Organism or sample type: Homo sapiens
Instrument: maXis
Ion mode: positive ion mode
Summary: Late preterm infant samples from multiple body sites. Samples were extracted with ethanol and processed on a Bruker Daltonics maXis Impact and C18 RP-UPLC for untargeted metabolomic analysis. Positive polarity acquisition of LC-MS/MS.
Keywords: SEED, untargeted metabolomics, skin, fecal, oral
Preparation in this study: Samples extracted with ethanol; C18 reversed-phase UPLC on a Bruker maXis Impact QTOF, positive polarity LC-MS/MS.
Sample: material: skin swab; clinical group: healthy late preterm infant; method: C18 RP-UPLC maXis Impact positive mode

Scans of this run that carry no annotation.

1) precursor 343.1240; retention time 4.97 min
163.0760 (100), 105.0342 (70), 156.0802 (62), 343.1245 (21), 106.0372 (13), 157.0883 (13), 123.0789 (13), 204.0453 (11), 149.0599 (11), 141.0580 (10), 164.0795 (10), 277.1459 (10), 154.0653 (9), 124.0878 (7), 129.0669 (6), 188.0726 (6), 95.0465 (6), 155.0738 (6), 167.1108 (5), 215.0219 (5), 193.1226 (5), 121.1020 (5), 128.0589 (5), 186.0316 (5), 95.0848 (5), 153.0905 (5), 293.2087 (4)

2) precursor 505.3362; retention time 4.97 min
505.3361 (100), 233.0804 (12), 267.1568 (6), 261.1082 (5), 503.3025 (4), 285.0594 (2), 215.0219 (2), 262.1136 (2), 285.1012 (2), 503.2477 (2), 265.1422 (2), 265.1016 (2), 293.1718 (2), 291.1335 (2), 234.0854 (2), 81.0705 (1)

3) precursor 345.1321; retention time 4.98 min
105.0344 (100), 163.0754 (66), 156.0813 (40), 135.0448 (24), 345.1282 (20), 179.0712 (19), 149.0617 (18), 157.0862 (14), 106.0375 (13), 343.1199 (13), 293.2100 (13), 204.0417 (13), 211.1343 (13), 193.1238 (13), 95.0494 (10), 164.0786 (10), 155.1075 (10), 123.0802 (9), 133.0995 (8), 97.0662 (8), 121.1004 (6), 188.0704 (6), 81.0700 (6), 97.1030 (5), 154.0670 (5), 125.0962 (5), 215.0236 (5), 275.2067 (5)

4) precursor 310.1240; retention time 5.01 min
166.9559 (100), 116.0165 (28), 118.0320 (19), 100.0229 (9), 184.9675 (8), 71.0141 (8), 168.9529 (4)

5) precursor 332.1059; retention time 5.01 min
149.0600 (100), 105.0339 (23), 177.0282 (13), 140.0133 (11), 150.0629 (6)

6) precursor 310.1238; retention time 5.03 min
166.9556 (100), 116.0158 (27), 118.0315 (19), 71.0137 (8), 100.0218 (8), 184.9662 (8)

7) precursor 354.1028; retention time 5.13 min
354.0986 (100), 166.9554 (56), 197.0121 (33), 135.0438 (32), 352.2152 (29), 105.0344 (28), 351.2134 (27), 149.0596 (25), 179.0020 (20)

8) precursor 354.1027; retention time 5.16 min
354.1047 (100), 352.2196 (87), 351.2102 (62), 149.0589 (55), 197.0121 (43), 215.0208 (42), 267.1170 (38), 179.0030 (33), 121.0632 (33)

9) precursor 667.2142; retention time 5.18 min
353.0987 (100), 337.1034 (47), 354.1023 (18), 338.1068 (9), 353.2249 (5), 622.0220 (4)

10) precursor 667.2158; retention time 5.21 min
353.0987 (100), 337.1045 (88), 354.1023 (22), 338.1095 (15), 335.2192 (5)

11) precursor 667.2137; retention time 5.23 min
353.0989 (100), 337.1042 (96), 354.1022 (19), 338.1088 (16), 335.2189 (13), 609.2510 (7), 549.2324 (4)

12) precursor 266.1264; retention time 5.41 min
219.0527 (100), 237.0636 (80), 201.0424 (47), 140.0051 (33), 144.9786 (28), 208.9954 (26), 128.9864 (26), 126.9689 (24), 89.0248 (24), 149.0466 (23), 114.0061 (22), 131.0359 (21), 110.9752 (20), 146.9958 (20), 190.9851 (19), 126.0058 (19), 162.9917 (19), 183.0312 (18), 167.0578 (17), 205.0372 (13), 221.0659 (12), 247.0441 (12), 147.0322 (11), 165.0074 (10), 181.0022 (10), 225.0633 (10), 179.0615 (9), 223.0446 (9)

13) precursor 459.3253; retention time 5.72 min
459.3256 (100), 457.3084 (17), 457.2291 (5), 261.1064 (4), 215.0201 (4), 163.0761 (4)

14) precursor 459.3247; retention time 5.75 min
459.3254 (100), 457.3088 (19), 215.0193 (8), 267.0583 (5), 233.0765 (5), 163.0743 (5), 247.0862 (4), 457.2332 (4)

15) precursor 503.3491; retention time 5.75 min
503.3491 (100), 501.3340 (24), 261.1073 (18), 262.1109 (14), 267.1521 (7), 285.0577 (5), 133.0836 (4), 500.1822 (4), 105.0322 (4), 317.1712 (4), 233.0757 (3), 197.0135 (3)

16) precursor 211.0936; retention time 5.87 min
105.0337 (100), 149.0586 (62), 95.0487 (11), 77.0388 (7)

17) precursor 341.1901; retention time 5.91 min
105.0323 (100), 163.0724 (91), 341.1905 (69), 164.0743 (7), 285.1275 (7), 269.1365 (6), 106.0363 (5), 149.0596 (5)

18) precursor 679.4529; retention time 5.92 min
679.4525 (100), 365.1325 (61), 337.1003 (24), 366.1346 (13), 338.1030 (5), 677.4289 (5), 335.2177 (4), 363.1199 (3), 349.1425 (3), 367.1500 (3)

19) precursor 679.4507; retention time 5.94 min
679.4529 (100), 365.1315 (59), 337.1009 (24), 366.1357 (16), 338.1013 (6), 677.4403 (5), 335.2147 (4), 363.1166 (4), 367.1492 (4)

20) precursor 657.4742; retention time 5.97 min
339.1064 (100), 338.1041 (86), 337.1006 (62), 340.1092 (60), 341.1913 (14), 334.0924 (11), 341.1131 (10), 149.0579 (8), 227.1243 (6), 415.2296 (4), 397.2159 (4)

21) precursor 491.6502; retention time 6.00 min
334.0922 (100), 149.0578 (53), 475.1012 (30), 105.0326 (30), 335.0951 (14), 371.0768 (13), 215.0199 (9), 389.0868 (9), 476.1052 (8), 285.0616 (8), 197.0099 (6), 267.0511 (6), 150.0615 (6)

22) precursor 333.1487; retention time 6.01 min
149.0580 (100), 105.0328 (25), 150.0613 (11), 215.0197 (4)

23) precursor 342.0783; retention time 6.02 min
105.0328 (100), 149.0579 (84), 238.9966 (23), 150.9821 (23), 283.0230 (22), 212.9818 (18), 195.0075 (12), 106.0354 (11), 95.0492 (8), 163.0728 (7), 168.9931 (7), 265.0115 (7), 230.9922 (7), 150.0613 (6), 176.9971 (6), 257.0073 (5), 194.9725 (5)

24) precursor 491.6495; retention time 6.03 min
334.0923 (100), 149.0578 (54), 475.1014 (30), 105.0325 (29), 335.0954 (13), 371.0764 (12), 215.0201 (10), 389.0870 (8), 285.0609 (8), 476.1041 (8), 267.0509 (6), 197.0098 (6), 150.0612 (5)

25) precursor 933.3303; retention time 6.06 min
619.2179 (100), 620.2213 (34), 621.2198 (10), 637.2285 (10), 469.0424 (8), 669.3225 (4)

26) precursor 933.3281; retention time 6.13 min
619.2163 (100), 620.2192 (34), 621.2187 (11), 637.2247 (10), 469.0413 (8)

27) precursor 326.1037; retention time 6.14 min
149.0572 (100), 105.0320 (76), 150.0614 (12), 303.0693 (9), 199.0428 (8), 225.0597 (7), 163.0213 (7), 95.0482 (7), 106.0362 (7), 200.0450 (6), 251.0746 (6), 181.0322 (6), 77.0393 (5)

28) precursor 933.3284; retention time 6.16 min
619.2155 (100), 620.2193 (34), 637.2257 (11), 621.2161 (11), 469.0405 (9)

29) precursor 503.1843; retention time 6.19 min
149.0571 (100), 105.0321 (11), 150.0607 (11), 282.0804 (5), 193.0838 (4)

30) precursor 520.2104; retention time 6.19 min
149.0574 (100), 184.0698 (16), 150.0601 (11), 105.0315 (9), 193.0821 (9), 337.1222 (4)

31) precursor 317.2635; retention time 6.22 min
149.0573 (100), 105.0324 (34), 150.0610 (12)

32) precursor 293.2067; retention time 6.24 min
293.2058 (100), 151.1090 (26), 215.0184 (18), 178.9997 (16), 197.0114 (15), 105.0320 (15), 95.0457 (9)

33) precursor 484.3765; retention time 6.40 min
133.0829 (100), 89.0583 (64), 253.1344 (31), 327.1961 (24), 401.2984 (22), 280.2587 (22), 429.2937 (21), 177.1071 (20), 197.0067 (19), 107.0766 (18), 447.3004 (16), 468.3559 (14), 365.1567 (13), 221.1319 (13)

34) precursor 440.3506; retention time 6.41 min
133.0830 (100), 89.0575 (82), 180.9838 (67), 285.0569 (50), 423.3283 (44), 105.0333 (42), 177.1098 (42), 233.0746 (40), 93.0668 (35), 85.1015 (34), 283.1674 (32), 123.0763 (32), 399.0701 (31)

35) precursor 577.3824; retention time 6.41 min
577.3810 (100), 337.0981 (73), 261.1045 (41), 338.1016 (15), 365.1279 (11), 149.0578 (4), 262.1084 (4)

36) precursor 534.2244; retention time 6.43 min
149.0569 (100), 193.0814 (10), 150.0602 (9), 105.0333 (7)

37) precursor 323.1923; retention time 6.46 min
136.9971 (100), 155.0081 (14), 109.0034 (11), 211.0696 (6)

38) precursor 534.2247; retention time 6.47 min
149.0568 (100), 150.0603 (10), 193.0813 (9), 531.3505 (9), 105.0316 (7), 532.3599 (4)

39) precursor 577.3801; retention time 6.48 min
577.3813 (100), 337.0986 (74), 261.1050 (40), 338.1001 (17), 365.1299 (16), 262.1065 (5)

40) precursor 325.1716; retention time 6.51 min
136.9969 (100), 156.9863 (76), 138.9760 (60), 98.9821 (31), 110.9813 (17), 109.0034 (12), 155.0091 (12), 149.0559 (7), 213.0429 (6), 178.9978 (6), 215.0193 (6), 174.9972 (6), 197.0077 (6), 227.0639 (5)

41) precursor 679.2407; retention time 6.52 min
365.1280 (100), 337.0977 (52), 366.1321 (19), 338.1032 (7), 367.1348 (4)

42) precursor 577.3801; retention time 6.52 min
337.0984 (100), 577.3800 (60), 261.1051 (49), 365.1301 (21), 338.1011 (18), 262.1116 (7)

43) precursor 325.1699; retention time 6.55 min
136.9975 (100), 156.9870 (25), 138.9772 (16), 105.0306 (12), 109.0029 (11), 211.0686 (9), 215.0181 (7), 98.9825 (7), 155.0032 (5), 178.9985 (5), 197.0047 (5)

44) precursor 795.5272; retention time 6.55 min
795.5272 (100), 365.1281 (4), 133.0816 (3), 89.0592 (2), 792.4431 (2), 793.4714 (2), 177.1112 (2), 792.9545 (1), 793.3964 (1), 793.5500 (1), 451.2577 (1), 117.0855 (1), 227.1213 (1), 793.9449 (1)

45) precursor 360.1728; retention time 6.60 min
163.0717 (100), 105.0320 (97), 164.0747 (11), 215.0166 (9), 197.0085 (7), 106.0352 (6)

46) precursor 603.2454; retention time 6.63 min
365.1289 (100), 261.1039 (96), 366.1308 (22), 262.1084 (15), 367.1352 (4)

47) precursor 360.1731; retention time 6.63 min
163.0717 (100), 105.0315 (89), 164.0755 (12), 106.0343 (6), 215.0203 (5)

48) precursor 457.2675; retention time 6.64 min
457.2672 (100), 454.1827 (3), 313.1533 (2), 455.1851 (1), 149.0574 (1), 105.0318 (1)

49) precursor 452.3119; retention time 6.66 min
155.0667 (100), 163.1297 (35), 145.1171 (30), 157.0814 (29), 149.0569 (26), 173.0785 (20), 331.1438 (19), 295.0639 (19), 105.0335 (17), 317.1902 (17), 111.0429 (16), 89.0589 (16), 163.0726 (14), 255.1506 (13), 156.0672 (12), 217.0979 (12), 101.0947 (11), 197.0122 (11), 261.1320 (9), 405.1537 (8), 218.1060 (7), 127.0741 (7), 313.1592 (7), 109.0999 (7)

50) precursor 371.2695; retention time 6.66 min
371.2679 (100), 105.0311 (17), 163.0734 (6), 149.0558 (3)

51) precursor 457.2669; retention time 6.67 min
457.2668 (100), 454.1797 (4), 455.1852 (2), 313.1566 (2), 105.0308 (2), 149.0545 (1), 163.0713 (1), 285.0589 (1), 215.0129 (1), 197.0084 (1)
